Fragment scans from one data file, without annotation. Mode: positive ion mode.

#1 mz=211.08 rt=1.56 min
- 117.0334 100
- 165.0700 11
- 183.0806 26
- 193.0650 7

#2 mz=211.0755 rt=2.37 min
- 117.0334 100
- 165.0700 11
- 183.0804 24
- 193.0648 7

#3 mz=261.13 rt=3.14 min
- 73.0069 5
- 80.0165 5
- 89.0049 5
- 101.9840 4
- 131.1680 5
- 131.8413 4
- 132.9871 13
- 135.0028 74
- 146.0013 4
- 157.0463 5
- 166.1578 4
- 182.9197 5
- 193.0835 19
- 203.0294 8
- 203.1045 81
- 205.0835 20
- 214.9163 8
- 217.1045 10
- 228.2330 7
- 228.9572 28
- 229.0690 6
- 242.1047 9
- 242.2121 24
- 242.2482 100
- 242.9731 62
- 243.0604 31
- 243.1017 40
- 243.1227 8
- 243.2516 14
- 261.1310 75

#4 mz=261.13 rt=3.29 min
- 69.0270 5
- 84.0921 4
- 108.1221 4
- 112.0753 5
- 117.8932 4
- 132.9869 8
- 135.0028 72
- 139.9917 5
- 151.0094 5
- 183.1023 4
- 193.0832 15
- 193.1198 6
- 199.0731 6
- 201.0515 4
- 203.0297 5
- 203.1044 78
- 205.0839 21
- 207.1625 5
- 214.9474 5
- 217.1054 11
- 218.7958 4
- 228.2307 5
- 228.9570 24
- 229.0688 7
- 241.9139 5
- 242.1050 8
- 242.1751 5
- 242.2115 23
- 242.2482 100
- 242.9484 4
- 242.9731 71
- 243.0607 28
- 243.1014 43
- 243.1230 9
- 243.2519 14
- 261.1311 77

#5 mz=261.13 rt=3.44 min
- 61.9528 4
- 91.9293 5
- 123.9447 5
- 132.0500 4
- 132.9875 8
- 135.0028 65
- 166.1561 5
- 189.0842 4
- 193.0835 12
- 199.0726 6
- 203.0298 5
- 203.0695 4
- 203.1044 67
- 205.0834 19
- 213.9198 6
- 217.1049 7
- 217.1201 6
- 223.7644 4
- 225.1119 6
- 228.9574 23
- 229.0692 6
- 242.1051 8
- 242.2119 21
- 242.2482 100
- 242.9730 63
- 243.0607 29
- 243.1017 38
- 243.1229 7
- 243.2518 10
- 251.9669 4
- 261.1313 69

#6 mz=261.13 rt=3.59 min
- 132.9867 7
- 135.0027 61
- 150.1505 4
- 166.1566 5
- 193.0082 6
- 193.0838 13
- 203.1043 72
- 205.0841 18
- 205.1236 5
- 213.1401 4
- 213.9162 5
- 214.9539 4
- 217.1046 10
- 227.9861 5
- 228.2331 5
- 228.9573 23
- 229.0683 11
- 230.1916 4
- 242.1052 10
- 242.2119 20
- 242.2482 100
- 242.2745 5
- 242.9731 57
- 243.0608 25
- 243.1015 38
- 243.1217 5
- 243.1378 5
- 243.2514 13
- 261.1311 76

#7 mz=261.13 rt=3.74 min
- 69.0271 4
- 73.8828 4
- 88.9902 4
- 89.0299 4
- 96.0903 4
- 132.9873 6
- 135.0029 79
- 171.1167 4
- 180.1538 4
- 180.9020 4
- 185.8935 4
- 191.0801 4
- 193.0836 16
- 196.9027 4
- 199.0587 5
- 199.0727 9
- 203.1044 82
- 205.0840 20
- 217.1047 10
- 228.9574 26
- 229.0686 14
- 242.1051 7
- 242.2119 20
- 242.2482 100
- 242.9487 6
- 242.9731 62
- 243.0607 32
- 243.1015 34
- 243.1233 9
- 243.2097 7
- 243.2518 13
- 261.1313 70

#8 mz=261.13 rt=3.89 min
- 69.0965 5
- 78.9451 5
- 81.0446 5
- 96.9769 5
- 109.9158 5
- 132.9875 8
- 135.0028 80
- 144.9116 5
- 193.0089 8
- 193.0837 20
- 198.9965 6
- 199.0747 8
- 203.0300 5
- 203.1044 82
- 205.0835 19
- 214.0080 7
- 214.9164 8
- 217.0460 5
- 217.1052 8
- 217.1201 5
- 221.8451 7
- 228.9572 26
- 229.0688 11
- 235.0598 5
- 242.1045 13
- 242.2119 19
- 242.2481 100
- 242.9730 65
- 243.0603 30
- 243.1016 47
- 243.1230 9
- 243.2517 15
- 261.1311 78

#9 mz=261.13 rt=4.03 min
- 131.8346 6
- 132.9873 10
- 135.0028 86
- 147.9208 5
- 155.9393 7
- 162.9818 6
- 173.1158 6
- 193.0834 17
- 199.0744 8
- 203.0289 6
- 203.1044 84
- 203.2301 5
- 204.9179 6
- 205.0841 24
- 214.0089 6
- 225.1131 6
- 228.9575 33
- 229.0690 12
- 232.9213 5
- 235.0345 7
- 241.9138 7
- 242.1045 10
- 242.2114 23
- 242.2481 100
- 242.9731 76
- 243.0605 38
- 243.1015 46
- 243.1221 12
- 243.2516 17
- 261.1312 99

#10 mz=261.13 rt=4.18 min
- 71.9460 4
- 82.9654 4
- 132.9868 12
- 135.0027 73
- 152.8108 5
- 159.8900 5
- 185.8336 4
- 193.0086 7
- 193.0837 14
- 203.1043 83
- 205.0833 20
- 213.9171 6
- 214.1820 5
- 214.9467 5
- 217.0800 5
- 217.1052 7
- 228.9576 29
- 229.0306 6
- 229.0685 8
- 232.8059 5
- 242.1052 6
- 242.2118 19
- 242.2481 100
- 242.9496 9
- 242.9730 72
- 243.0605 30
- 243.1014 38
- 243.1240 9
- 243.2513 16
- 261.1310 82

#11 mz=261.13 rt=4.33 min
- 60.9257 4
- 71.9608 5
- 75.9074 6
- 132.0483 6
- 132.9872 19
- 135.0028 90
- 171.8505 8
- 175.8881 6
- 183.0103 5
- 185.1980 5
- 192.0335 6
- 193.0090 9
- 193.0836 20
- 193.1195 8
- 198.9995 6
- 199.0694 8
- 203.1044 100
- 205.0834 28
- 217.1055 9
- 228.9573 34
- 229.0697 11
- 242.1043 8
- 242.2119 17
- 242.2482 84
- 242.9509 9
- 242.9732 88
- 243.0607 36
- 243.1014 41
- 243.1240 8
- 243.2515 10
- 261.1312 97

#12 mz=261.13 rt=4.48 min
- 60.9926 6
- 61.0050 5
- 93.8636 6
- 113.1263 5
- 122.0769 6
- 132.9874 7
- 135.0028 82
- 155.0186 6
- 180.0792 5
- 193.0083 7
- 193.0835 19
- 193.9134 5
- 199.0746 6
- 203.0295 7
- 203.1043 97
- 204.8405 5
- 205.0835 25
- 213.9201 6
- 214.0072 7
- 214.9163 7
- 214.9475 6
- 217.1044 13
- 228.9570 31
- 229.0681 8
- 242.1044 14
- 242.2115 11
- 242.2483 76
- 242.9483 8
- 242.9732 83
- 243.0608 37
- 243.1015 56
- 243.1233 9
- 243.2108 8
- 243.2523 10
- 249.9852 7
- 261.1311 100

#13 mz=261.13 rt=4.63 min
- 64.9272 6
- 77.0002 6
- 132.9871 13
- 135.0027 85
- 166.1570 5
- 180.1022 5
- 184.9184 6
- 192.8829 7
- 193.0835 20
- 193.2065 5
- 194.9212 5
- 199.0727 13
- 203.0289 6
- 203.1043 98
- 205.0833 23
- 214.1461 6
- 214.9170 9
- 216.1568 5
- 217.0461 7
- 217.1054 9
- 225.1120 6
- 228.9574 33
- 229.0683 10
- 241.9137 8
- 242.1056 10
- 242.2121 7
- 242.2480 77
- 242.9478 5
- 242.9730 78
- 243.0607 34
- 243.1010 49
- 243.1233 11
- 243.2506 12
- 245.9020 5
- 261.1311 100

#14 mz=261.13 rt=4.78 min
- 78.9417 6
- 121.1129 5
- 122.9588 6
- 135.0028 85
- 135.0713 6
- 193.0090 8
- 193.0836 19
- 199.0726 20
- 203.1044 95
- 205.0836 29
- 213.9194 10
- 217.0455 7
- 217.1046 15
- 217.1188 9
- 228.9574 34
- 229.0690 7
- 237.9781 5
- 238.8614 5
- 242.1042 13
- 242.2123 10
- 242.2481 74
- 242.9100 6
- 242.9731 81
- 243.0232 7
- 243.0606 42
- 243.1012 48
- 243.1234 12
- 243.1730 8
- 243.2113 7
- 243.2505 9
- 259.2695 5
- 261.1311 100

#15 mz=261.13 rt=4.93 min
- 61.0227 6
- 61.9196 6
- 62.9475 5
- 67.0853 5
- 68.9398 5
- 77.1082 6
- 106.0491 8
- 132.9870 12
- 133.9205 6
- 135.0028 84
- 181.1410 7
- 193.0081 7
- 193.0836 18
- 199.0717 12
- 203.1044 97
- 205.0837 20
- 213.9183 7
- 214.9480 6
- 217.1049 12
- 221.8436 6
- 228.9572 36
- 237.9294 6
- 242.1056 11
- 242.2110 9
- 242.2481 78
- 242.9423 6
- 242.9730 81
- 243.0608 35
- 243.1014 46
- 243.1230 13
- 243.2096 7
- 243.2514 10
- 261.1313 100

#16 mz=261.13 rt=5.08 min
- 86.8837 6
- 108.0815 5
- 126.9157 5
- 132.9870 12
- 134.9181 6
- 135.0028 88
- 142.8423 5
- 186.1213 5
- 193.0837 16
- 199.0708 11
- 203.0298 9
- 203.1043 91
- 205.0836 30
- 205.1235 6
- 213.9181 9
- 214.9169 6
- 217.1050 13
- 228.9576 38
- 229.0685 9
- 242.1037 8
- 242.1756 7
- 242.2113 9
- 242.2482 74
- 242.9731 82
- 243.0605 37
- 243.1012 47
- 243.1250 13
- 243.2097 9
- 243.2507 12
- 251.9221 6
- 261.1311 100

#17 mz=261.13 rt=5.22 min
- 60.9092 5
- 70.8795 5
- 120.1097 5
- 132.9873 8
- 135.0027 80
- 166.1597 5
- 180.8047 5
- 193.0834 18
- 193.1195 7
- 196.9451 6
- 197.1837 5
- 199.0715 10
- 203.1044 91
- 205.0833 25
- 213.9195 6
- 214.9480 6
- 217.1047 9
- 218.2440 6
- 221.0552 5
- 221.8046 5
- 228.9574 33
- 229.0307 6
- 229.0685 9
- 242.1063 6
- 242.2126 10
- 242.2482 70
- 242.9404 7
- 242.9730 78
- 243.0604 30
- 243.1012 49
- 243.1226 8
- 243.2521 9
- 261.1309 100

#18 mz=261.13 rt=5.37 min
- 73.0962 5
- 86.9803 5
- 87.1138 5
- 115.8548 5
- 116.9433 5
- 122.0902 5
- 132.9873 10
- 135.0027 83
- 164.8375 5
- 166.1529 6
- 193.0834 18
- 199.0684 10
- 199.0842 5
- 203.1043 83
- 205.0837 26
- 210.1451 5
- 214.0098 6
- 214.9488 5
- 217.1042 12
- 217.1203 7
- 228.9572 32
- 229.0698 6
- 241.9449 5
- 242.1052 7
- 242.2121 13
- 242.2480 67
- 242.9479 8
- 242.9731 78
- 243.0604 33
- 243.1015 38
- 243.2094 8
- 243.2516 11
- 245.0631 6
- 248.1651 6
- 261.1311 100

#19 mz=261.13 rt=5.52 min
- 98.0115 5
- 119.9062 5
- 130.8299 6
- 132.9871 9
- 135.0027 84
- 137.8902 7
- 149.9002 5
- 169.1443 5
- 185.9738 5
- 193.0081 6
- 193.0834 15
- 196.1954 5
- 199.0674 14
- 203.0301 7
- 203.1045 96
- 205.0835 20
- 213.9195 7
- 214.9168 10
- 216.1109 5
- 217.1045 10
- 217.1200 6
- 228.9574 38
- 229.0677 8
- 241.9149 7
- 242.2113 11
- 242.2482 59
- 242.9436 6
- 242.9731 81
- 243.0606 33
- 243.1013 46
- 243.1226 10
- 243.1373 5
- 243.2115 7
- 243.2521 9
- 253.9193 5
- 261.1311 100

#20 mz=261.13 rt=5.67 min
- 62.9197 5
- 92.9203 5
- 115.1367 5
- 117.8378 5
- 123.1654 5
- 132.9870 8
- 134.1267 5
- 135.0027 82
- 183.0458 5
- 185.2168 5
- 186.7941 5
- 193.0076 7
- 193.0835 15
- 194.1699 5
- 199.0698 6
- 203.1043 92
- 205.0835 25
- 214.9477 7
- 217.1055 6
- 228.9569 30
- 229.0687 9
- 242.1044 6
- 242.2123 5
- 242.2484 48
- 242.9731 83
- 243.0605 33
- 243.1012 41
- 243.1234 10
- 261.1310 100

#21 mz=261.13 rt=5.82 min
- 80.9754 7
- 96.9318 5
- 98.0848 7
- 103.1355 6
- 132.9872 9
- 134.1075 6
- 135.0027 88
- 142.1514 7
- 153.0573 5
- 162.9957 6
- 170.1320 6
- 193.0081 10
- 193.0836 16
- 193.1206 6
- 199.0637 17
- 201.2515 6
- 203.1044 93
- 205.0835 26
- 214.9161 6
- 214.9492 8
- 217.1054 10
- 228.9576 37
- 229.0312 6
- 229.0684 13
- 242.1047 7
- 242.2115 9
- 242.2480 56
- 242.9424 6
- 242.9729 81
- 243.0608 40
- 243.1014 49
- 243.1236 7
- 243.2507 11
- 246.1600 5
- 250.7209 5
- 261.1310 100

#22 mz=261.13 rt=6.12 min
- 68.9939 5
- 91.9485 5
- 100.9010 5
- 113.8680 5
- 117.1220 5
- 132.9870 12
- 135.0028 68
- 166.1536 5
- 173.0535 5
- 175.1256 5
- 193.0079 7
- 193.0835 18
- 199.0638 8
- 199.1458 6
- 201.0497 6
- 203.0298 6
- 203.1045 82
- 205.0836 22
- 212.0638 5
- 213.9193 6
- 214.9185 7
- 217.0487 5
- 217.1056 7
- 225.1059 5
- 228.9573 32
- 229.0674 6
- 242.1048 8
- 242.2113 9
- 242.2482 57
- 242.9730 75
- 243.0605 33
- 243.1016 45
- 243.2511 9
- 248.7872 5
- 257.0970 5
- 261.1311 100

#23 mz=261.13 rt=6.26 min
- 87.0027 5
- 92.9092 5
- 102.0420 5
- 132.9870 9
- 135.0028 82
- 137.0958 7
- 176.9271 6
- 180.0355 5
- 180.9850 5
- 189.1440 6
- 193.0088 10
- 193.0455 7
- 193.0834 16
- 193.1198 5
- 195.8247 6
- 199.0712 6
- 203.0284 7
- 203.0676 6
- 203.1043 83
- 205.0833 22
- 213.9759 5
- 214.9156 6
- 217.0480 5
- 217.1044 13
- 228.9574 33
- 229.0686 6
- 242.1053 9
- 242.2116 15
- 242.2481 82
- 242.9499 6
- 242.9730 79
- 243.0607 33
- 243.1012 40
- 243.1218 8
- 243.2526 14
- 261.1310 100

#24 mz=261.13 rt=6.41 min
- 60.0786 5
- 73.0301 5
- 87.0613 5
- 93.0079 6
- 132.9869 12
- 135.0027 81
- 157.0586 5
- 170.8599 5
- 173.8640 5
- 192.0326 6
- 193.0829 16
- 193.1194 7
- 199.0613 7
- 199.0717 6
- 201.7856 6
- 203.0676 5
- 203.1044 93
- 205.0838 26
- 207.7741 5
- 214.9468 6
- 217.1042 9
- 228.9574 37
- 229.0307 7
- 229.0693 6
- 241.9129 8
- 242.1051 8
- 242.2115 13
- 242.2481 87
- 242.9730 79
- 243.0605 37
- 243.1013 41
- 243.2099 6
- 243.2513 13
- 249.2749 5
- 256.2896 5
- 261.1310 100

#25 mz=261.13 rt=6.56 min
- 60.9191 5
- 65.9973 4
- 70.8910 4
- 76.0890 4
- 103.1366 5
- 110.0238 5
- 126.0621 4
- 132.9868 8
- 135.0028 78
- 145.0112 5
- 155.8346 5
- 193.0838 18
- 199.0615 8
- 203.1044 85
- 205.0835 24
- 214.9190 6
- 217.1053 9
- 217.1209 8
- 228.9573 32
- 229.0685 7
- 242.1057 9
- 242.2109 12
- 242.2482 71
- 242.9501 6
- 242.9731 77
- 243.0603 31
- 243.1015 41
- 243.2516 14
- 261.1312 100

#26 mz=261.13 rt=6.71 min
- 70.9427 5
- 77.0814 5
- 113.9176 5
- 132.9875 12
- 135.0028 77
- 189.9317 5
- 193.0836 17
- 193.1196 5
- 203.1044 77
- 205.0837 25
- 214.9179 5
- 214.9471 5
- 214.9533 5
- 217.1049 14
- 217.1189 7
- 228.2361 5
- 228.8290 6
- 228.9162 5
- 228.9573 32
- 229.0678 10
- 231.0457 6
- 241.0111 6
- 242.1048 9
- 242.2119 11
- 242.2482 73
- 242.9119 6
- 242.9480 8
- 242.9730 84
- 243.0605 30
- 243.1014 43
- 243.1236 8
- 261.1312 100

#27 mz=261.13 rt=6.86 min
- 87.0015 5
- 128.8532 5
- 132.9870 12
- 135.0029 79
- 145.9094 5
- 157.9679 5
- 158.9967 5
- 164.0060 5
- 184.9964 6
- 187.0045 5
- 188.1322 5
- 188.9939 5
- 193.0843 14
- 193.1216 5
- 194.9452 5
- 199.0598 6
- 200.8347 5
- 203.1045 79
- 205.0837 19
- 214.9158 5
- 214.9463 5
- 217.1205 5
- 225.1116 5
- 228.9574 24
- 229.0683 14
- 242.1051 10
- 242.2120 11
- 242.2483 60
- 242.9731 76
- 243.0609 32
- 243.1015 39
- 243.1235 8
- 243.2509 10
- 261.1312 100

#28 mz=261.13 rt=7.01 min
- 77.0572 4
- 87.9179 5
- 108.1290 5
- 132.9873 13
- 135.0028 77
- 172.8965 5
- 193.0082 6
- 193.0840 15
- 203.0289 8
- 203.1045 82
- 205.0836 24
- 213.9194 6
- 214.9171 9
- 217.1049 8
- 225.1129 7
- 225.1793 7
- 226.9886 5
- 228.9573 33
- 229.0689 16
- 242.1056 7
- 242.2121 18
- 242.2482 89
- 242.9734 76
- 243.0607 25
- 243.1017 40
- 243.1225 8
- 243.2516 14
- 261.1312 100

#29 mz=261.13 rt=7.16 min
- 87.0019 5
- 93.8938 4
- 110.9865 4
- 132.9869 8
- 135.0028 60
- 193.0837 17
- 193.1198 5
- 199.0575 8
- 203.1044 66
- 205.0839 20
- 214.9169 5
- 217.1050 9
- 217.1201 6
- 228.9572 24
- 229.0691 13
- 242.1053 9
- 242.2119 22
- 242.2482 100
- 242.9116 5
- 242.9729 64
- 243.0603 25
- 243.1015 34
- 243.1235 6
- 243.2516 14
- 261.1311 82

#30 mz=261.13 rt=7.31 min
- 67.0547 4
- 87.0014 5
- 97.0504 4
- 104.9926 4
- 111.8906 5
- 132.9873 9
- 135.0028 62
- 163.0891 4
- 178.0372 4
- 192.1930 4
- 193.0094 6
- 193.0835 16
- 195.9000 4
- 198.9744 5
- 199.0555 7
- 201.2101 4
- 203.0302 4
- 203.1043 73
- 205.0836 20
- 217.1048 8
- 228.9572 30
- 229.0673 8
- 242.1054 6
- 242.2115 24
- 242.2481 100
- 242.9728 64
- 243.0606 30
- 243.1014 37
- 243.2514 16
- 261.1309 86

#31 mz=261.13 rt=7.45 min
- 78.9031 5
- 95.0950 5
- 108.9561 5
- 111.9090 5
- 125.9819 4
- 128.9984 5
- 132.9871 8
- 135.0028 69
- 179.8304 5
- 184.8589 5
- 193.0838 15
- 203.1042 82
- 205.0837 21
- 214.0071 5
- 214.9466 5
- 217.1047 11
- 228.9573 29
- 229.0682 13
- 241.9133 6
- 242.1051 8
- 242.2121 14
- 242.2483 87
- 242.9502 8
- 242.9729 74
- 243.0604 28
- 243.1013 35
- 243.1221 7
- 243.2511 15
- 255.2696 4
- 261.1311 100

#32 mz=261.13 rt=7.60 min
- 90.9919 5
- 132.8612 5
- 132.9874 10
- 135.0027 70
- 153.9164 5
- 181.8300 5
- 193.0083 7
- 193.0836 18
- 199.0593 9
- 199.0719 8
- 203.1043 82
- 205.0835 22
- 214.0083 8
- 214.9179 6
- 216.0895 5
- 217.0448 6
- 217.1048 11
- 217.1209 6
- 221.1268 4
- 228.9572 32
- 229.0681 13
- 242.1044 7
- 242.2118 17
- 242.2481 73
- 242.9486 6
- 242.9729 77
- 243.0608 30
- 243.1013 44
- 243.1232 9
- 261.1312 100

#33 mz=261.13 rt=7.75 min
- 67.0509 4
- 83.0726 5
- 91.9200 5
- 132.9877 11
- 135.0029 67
- 144.1695 4
- 166.1509 6
- 167.0620 5
- 183.9994 4
- 193.0085 6
- 193.0840 18
- 200.8036 4
- 201.0941 5
- 203.0275 6
- 203.1045 80
- 205.0834 22
- 212.9222 5
- 214.9164 6
- 217.1047 13
- 228.9575 29
- 242.1059 6
- 242.2119 14
- 242.2484 67
- 242.9731 75
- 243.0606 31
- 243.1015 35
- 243.1230 7
- 243.2509 11
- 261.1313 100

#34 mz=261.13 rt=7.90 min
- 72.0376 6
- 77.8768 5
- 112.9840 5
- 125.1524 5
- 132.9871 9
- 135.0028 67
- 147.0506 5
- 169.0902 5
- 189.8285 5
- 193.0829 15
- 199.0561 8
- 203.1042 77
- 205.0844 21
- 209.2101 5
- 213.9193 6
- 214.0075 7
- 214.9167 8
- 214.9487 6
- 217.0430 5
- 217.0804 6
- 217.1045 10
- 217.1193 6
- 228.9574 34
- 229.0321 6
- 229.0684 11
- 242.1048 8
- 242.2110 15
- 242.2482 62
- 242.9485 6
- 242.9729 80
- 243.0600 29
- 243.1016 31
- 243.2108 9
- 243.2512 8
- 250.0263 5
- 261.1310 100

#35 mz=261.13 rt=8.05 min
- 62.0629 5
- 62.9601 5
- 66.9248 5
- 69.9580 5
- 82.9686 4
- 86.9987 7
- 92.8605 5
- 132.9875 10
- 135.0027 75
- 146.8350 5
- 148.9560 5
- 166.1578 6
- 167.8904 5
- 170.8834 6
- 180.8374 5
- 182.1350 5
- 193.0078 9
- 193.0836 15
- 199.0576 9
- 203.1044 85
- 205.0834 19
- 213.9191 11
- 214.9176 7
- 214.9483 5
- 217.1041 10
- 228.9577 35
- 229.0683 11
- 242.2113 16
- 242.2482 62
- 242.9730 79
- 243.0607 34
- 243.1018 28
- 243.1237 10
- 243.2094 10
- 243.2505 13
- 261.1310 100

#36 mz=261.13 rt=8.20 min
- 71.9097 5
- 74.9031 4
- 99.9865 5
- 130.1251 5
- 132.9870 8
- 135.0027 74
- 166.1585 5
- 169.2159 5
- 170.9519 5
- 193.0836 20
- 199.0598 9
- 203.0293 9
- 203.1043 74
- 205.0837 22
- 213.9194 7
- 214.9178 6
- 217.0474 5
- 217.1039 7
- 228.2313 5
- 228.9573 31
- 229.0345 4
- 229.0685 11
- 242.2121 13
- 242.2480 59
- 242.9729 81
- 243.0606 34
- 243.1017 29
- 243.1240 7
- 243.2508 11
- 261.1310 100

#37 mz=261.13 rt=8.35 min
- 69.0793 5
- 93.9905 6
- 106.8467 5
- 107.9175 5
- 110.8919 6
- 123.8532 4
- 132.9869 9
- 135.0028 78
- 138.8713 5
- 139.0788 5
- 172.0224 5
- 183.1022 7
- 193.0838 14
- 199.0579 13
- 199.0714 6
- 201.0485 6
- 203.1043 84
- 205.0837 25
- 213.9172 6
- 214.9162 10
- 217.1050 9
- 228.9574 33
- 229.0684 15
- 232.1573 5
- 235.2193 6
- 242.1055 8
- 242.2118 11
- 242.2480 66
- 242.9497 9
- 242.9730 84
- 243.0609 32
- 243.1014 34
- 243.1227 8
- 243.2104 7
- 243.2521 5
- 261.1311 100

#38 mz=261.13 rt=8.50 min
- 66.0042 5
- 90.8678 5
- 101.9234 5
- 106.9749 5
- 113.0992 5
- 132.9873 12
- 135.0027 77
- 193.0085 7
- 193.0836 13
- 193.9081 6
- 203.1043 90
- 205.0835 28
- 213.9201 6
- 214.9165 7
- 214.9496 5
- 217.1048 8
- 228.0383 5
- 228.9574 33
- 229.0694 9
- 242.2122 12
- 242.2482 68
- 242.9471 7
- 242.9731 90
- 243.0610 29
- 243.1014 30
- 243.1227 7
- 243.2518 8
- 261.1311 100

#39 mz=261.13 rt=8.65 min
- 72.9008 5
- 89.0894 5
- 89.8920 5
- 94.0167 5
- 107.0690 5
- 107.9247 4
- 124.0859 4
- 126.9733 5
- 132.9869 9
- 135.0028 78
- 186.9960 5
- 193.0085 9
- 193.0840 19
- 199.1673 6
- 203.1044 82
- 205.0836 18
- 212.0244 5
- 214.9169 7
- 215.0641 6
- 216.0747 6
- 217.1062 11
- 227.9367 5
- 228.9574 33
- 229.0682 9
- 242.1052 7
- 242.2122 13
- 242.2481 66
- 242.9433 8
- 242.9731 84
- 243.0605 33
- 243.1015 34
- 243.2516 10
- 243.8900 5
- 261.1312 100

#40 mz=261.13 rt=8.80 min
- 71.0304 5
- 75.9547 7
- 80.9041 5
- 86.9997 6
- 89.9960 5
- 106.0691 5
- 108.9131 5
- 132.9868 13
- 135.0028 68
- 159.9162 5
- 173.9085 5
- 185.0766 6
- 193.0088 7
- 193.0835 19
- 199.0631 8
- 203.0299 6
- 203.1045 87
- 205.0837 27
- 217.1056 7
- 228.9573 32
- 229.0684 10
- 242.1063 6
- 242.2116 11
- 242.2480 59
- 242.9425 6
- 242.9490 7
- 242.9729 79
- 243.0605 38
- 243.1017 34
- 243.1238 8
- 243.2090 7
- 243.2527 8
- 248.0495 5
- 261.1313 100

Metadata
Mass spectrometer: LTQ Orbitrap
Study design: Reference polyphenol standards (flavonoids) were analysed by direct infusion nanoESI with multi-stage MSn fragmentation to build spectral trees. The aim is compound differentiation and annotation, not a biological comparison.
Material: polyphenol standard compound
Run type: standard
Extract: 75% methanol with 0.1% formic acid
Title: MSn study of polyphenol standards
Tags: Reference compounds, Standards, Polyphenols, Flavonoids, MSn fragmentation, Spectral trees
